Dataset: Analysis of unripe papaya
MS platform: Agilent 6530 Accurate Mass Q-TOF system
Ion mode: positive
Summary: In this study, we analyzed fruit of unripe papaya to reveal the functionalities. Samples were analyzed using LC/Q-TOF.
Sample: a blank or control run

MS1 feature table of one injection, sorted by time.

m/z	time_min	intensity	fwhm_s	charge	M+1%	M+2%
159.968	0.42	1.3e3	6	-	-	-
172.972	0.43	2.1e3	4	-	-	-
147.023	0.45	1.3e3	8	-	-	-
139.965	0.46	1.8e3	3	-	-	-
97.933	0.46	1.5e3	14	-	-	-
115.937	0.49	1.2e3	1	-	-	-
143.036	0.49	1.5e3	7	-	-	-
123.966	0.49	1.4e3	18	-	-	-
157.966	0.49	2.2e3	3	-	-	-
144.981	0.51	1.4e3	17	-	-	-
125.969	0.51	1.6e3	3	-	-	-
119.028	0.51	1.3e3	31	-	-	-
142.962	0.53	2.2e3	11	-	-	-
139.968	0.53	2.0e3	8	-	-	-
100.940	0.53	1.6e3	2	-	-	-
105.954	0.54	1.3e3	6	-	-	-
125.966	0.54	1.7e3	11	-	-	-
112.959	0.55	2.0e3	6	-	-	-
100.932	0.56	1.7e3	4	-	-	-
143.959	0.56	1.4e3	4	-	-	-
115.932	0.56	1.4e3	8	-	-	-
98.965	0.59	1.8e3	10	-	-	-
186.964	0.59	1.4e3	2	-	-	-
143.962	0.61	1.3e3	10	-	-	-
142.054	0.61	1.3e3	9	-	-	-
223.989	0.61	1.4e3	9	-	-	-
98.012	0.62	2.1e3	12	-	-	-
178.989	0.62	1.4e3	17	-	-	-
156.971	0.63	1.5e3	6	-	-	-
144.979	0.63	1.3e3	3	-	-	-
186.958	0.64	1.7e3	3	-	-	-
159.969	0.65	1.4e3	16	-	-	-
184.984	0.65	1.2e3	10	-	-	-
137.964	0.65	1.7e3	46	-	-	-
172.975	0.65	1.7e3	3	-	-	-
139.971	0.66	1.6e3	2	-	-	-
186.963	0.66	1.4e3	2	-	-	-
959.964	0.67	1.4e3	11	-	-	-
142.963	0.67	2.5e3	10	-	-	-
156.971	0.68	1.3e3	5	-	-	-
112.959	0.68	2.4e3	18	-	-	-
97.934	0.68	1.2e3	3	-	-	-
125.966	0.70	2.0e3	20	-	-	-
143.035	0.70	1.5e3	26	-	-	-
143.959	0.71	1.7e3	6	-	-	-
186.960	0.72	1.6e3	6	-	-	-
139.967	0.72	1.7e3	3	-	-	-
100.932	0.73	1.8e3	6	-	-	-
98.965	0.77	2.0e3	9	-	-	-
131.931	0.78	2.1e3	28	-	-	-
369.350	0.78	1.2e3	6	-	-	-
139.968	0.78	2.0e3	3	-	-	-
126.966	0.79	1.9e3	40	-	-	-
100.932	0.80	1.7e3	2	-	-	-
147.022	0.80	1.4e3	10	-	-	-
186.962	0.80	1.8e3	2	-	-	-
99.967	0.81	1.7e3	11	-	-	-
139.971	0.81	1.6e3	3	-	-	-
287.890	0.81	1.3e3	7	-	-	-
98.012	0.82	1.7e3	2	-	-	-
175.017	0.83	2.3e3	59	-	-	-
98.968	0.84	1.6e3	3	-	-	-
130.006	0.85	1.6e3	17	-	-	-
98.014	0.85	1.8e3	2	-	-	-
156.970	0.86	1.4e3	6	-	-	-
142.052	0.86	1.3e3	8	-	-	-
100.936	0.87	1.8e3	5	-	-	-
98.965	0.89	2.0e3	4	-	-	-
172.970	0.89	2.1e3	2	-	-	-
124.962	0.89	1.8e3	6	-	-	-
159.970	0.90	1.6e3	11	-	-	-
143.960	0.91	1.7e3	15	-	-	-
98.011	0.91	1.6e3	16	-	-	-
123.966	0.91	1.3e3	14	-	-	-
98.968	0.92	1.5e3	2	-	-	-
186.964	0.93	1.7e3	2	-	-	-
156.972	0.93	1.4e3	6	-	-	-
139.966	0.93	2.2e3	13	-	-	-
408.308	0.93	1.2e3	8	-	-	-
142.053	0.94	1.3e3	11	-	-	-
98.965	0.95	1.7e3	2	-	-	-
114.978	0.95	1.9e3	3	-	-	-
186.957	0.95	1.6e3	3	-	-	-
154.967	0.96	2.0e3	34	-	-	-
100.932	0.96	1.3e3	2	-	-	-
112.959	1.00	2.1e3	12	-	-	-
129.968	1.01	1.4e3	6	-	-	-
139.968	1.02	1.7e3	2	-	-	-
694.140	1.02	1.2e3	21	-	-	-
223.988	1.05	1.3e3	22	-	-	-
100.934	1.05	1.8e3	1	-	-	-
142.963	1.07	2.4e3	37	-	-	-
112.957	1.07	2.4e3	7	-	-	-
124.963	1.07	1.7e3	25	-	-	-
125.966	1.08	1.4e3	4	-	-	-
131.933	1.09	1.7e3	3	-	-	-
125.970	1.09	1.4e3	5	-	-	-
100.937	1.11	1.3e3	1	-	-	-
129.969	1.12	1.5e3	17	-	-	-
142.961	1.14	2.2e3	2	-	-	-
100.939	1.15	1.6e3	2	-	-	-
186.957	1.15	2.3e3	2	-	-	-
139.965	1.16	1.8e3	3	-	-	-
100.932	1.17	1.9e3	2	-	-	-
112.959	1.17	2.1e3	2	-	-	-
126.964	1.19	1.5e3	3	-	-	-
186.960	1.19	2.0e3	2	-	-	-
115.933	1.19	1.5e3	9	-	-	-
125.964	1.20	1.2e3	2	-	-	-
112.956	1.21	2.3e3	2	-	-	-
131.931	1.21	1.8e3	11	-	-	-
139.966	1.22	1.7e3	5	-	-	-
98.968	1.24	1.4e3	4	-	-	-
186.963	1.24	1.7e3	2	-	-	-
156.971	1.24	1.4e3	7	-	-	-
186.958	1.27	1.7e3	2	-	-	-
142.053	1.27	1.3e3	12	-	-	-
98.011	1.29	1.6e3	16	-	-	-
126.968	1.29	1.5e3	3	-	-	-
100.933	1.32	1.5e3	3	-	-	-
186.960	1.33	2.3e3	2	-	-	-
143.960	1.33	1.2e3	19	-	-	-
154.999	1.34	1.4e3	9	-	-	-
959.963	1.35	1.4e3	22	-	-	-
99.927	1.36	1.9e3	18	-	-	-
115.933	1.36	1.6e3	7	-	-	-
186.957	1.38	2.3e3	4	-	-	-
126.965	1.38	1.5e3	9	-	-	-
129.969	1.39	1.5e3	13	-	-	-
154.969	1.41	2.0e3	7	-	-	-
124.962	1.43	1.6e3	11	-	-	-
99.928	1.45	1.9e3	7	-	-	-
143.034	1.45	1.3e3	9	-	-	-
142.966	1.47	2.3e3	3	-	-	-
100.935	1.47	1.8e3	7	-	-	-
199.999	1.49	2.2e3	8	-	-	-
159.969	1.52	2.0e3	39	-	-	-
100.935	1.54	1.9e3	3	-	-	-
156.971	1.55	1.7e3	23	-	-	-
201.006	1.55	1.3e3	6	-	-	-
115.932	1.56	1.3e3	6	-	-	-
98.969	1.56	1.8e3	1	-	-	-
114.981	1.57	2.1e3	39	-	-	-
126.972	1.60	1.8e3	4	-	-	-
159.970	1.60	1.9e3	6	-	-	-
182.904	1.60	1.5e3	1	-	-	-
127.023	1.61	1.4e3	5	-	-	-
182.901	1.61	1.3e3	3	-	-	-
114.984	1.62	2.4e3	2	-	-	-
78.023	1.62	2.1e3	6	-	-	-
98.970	1.62	1.8e3	3	-	-	-
149.953	1.63	1.5e3	8	-	-	-
98.968	1.63	1.8e3	8	-	-	-
126.974	1.63	1.5e3	1	-	-	-
143.960	1.64	2.0e3	11	-	-	-
69.994	1.64	1.3e3	3	-	-	-
178.990	1.65	1.2e3	12	-	-	-
99.927	1.65	2.5e3	25	-	-	-
142.053	1.65	1.4e3	11	-	-	-
119.028	1.66	1.5e3	41	-	-	-
184.984	1.66	1.4e3	10	-	-	-
109.944	1.66	2.0e3	2	-	-	-
186.961	1.67	2.3e3	5	-	-	-
98.012	1.67	1.8e3	3	-	-	-
59.050	1.67	1.3e3	7	-	-	-
159.968	1.67	1.9e3	3	-	-	-
71.930	1.67	1.4e3	47	-	-	-
139.964	1.68	2.3e3	2	-	-	-
156.970	1.68	1.8e3	4	-	-	-
129.971	1.68	1.8e3	10	-	-	-
97.933	1.68	1.2e3	4	-	-	-
232.980	1.69	1.3e3	18	-	-	-
125.975	1.70	1.5e3	1	-	-	-
121.139	1.70	1.8e3	12	-	-	-
143.035	1.70	1.6e3	14	-	-	-
172.975	1.71	2.3e3	7	-	-	-
131.931	1.71	1.9e3	9	-	-	-
126.967	1.71	1.8e3	8	-	-	-
152.046	1.72	1.6e3	5	-	-	-
92.984	1.73	2.4e3	4	-	-	-
100.932	1.73	1.9e3	2	-	-	-
64.978	1.73	1.5e3	5	-	-	-
141.028	1.73	1.6e3	5	-	-	-
154.999	1.74	1.2e3	6	-	-	-
186.959	1.75	2.2e3	7	-	-	-
156.970	1.76	1.9e3	7	-	-	-
959.964	1.79	2.4e3	9	-	-	-
126.968	1.79	1.3e3	2	-	-	-
112.960	1.80	1.9e3	3	-	-	-
98.011	1.80	1.3e3	1	-	-	-
694.141	1.82	1.2e3	14	-	-	-
122.077	1.83	1.5e3	3	-	-	-
115.933	1.83	1.3e3	14	-	-	-
126.968	1.83	1.4e3	1	-	-	-
184.983	1.83	1.3e3	6	-	-	-
137.963	1.85	1.9e3	7	-	-	-
142.053	1.85	1.3e3	3	-	-	-
98.969	1.85	1.5e3	3	-	-	-
115.936	1.85	1.4e3	3	-	-	-
186.957	1.87	2.2e3	3	-	-	-
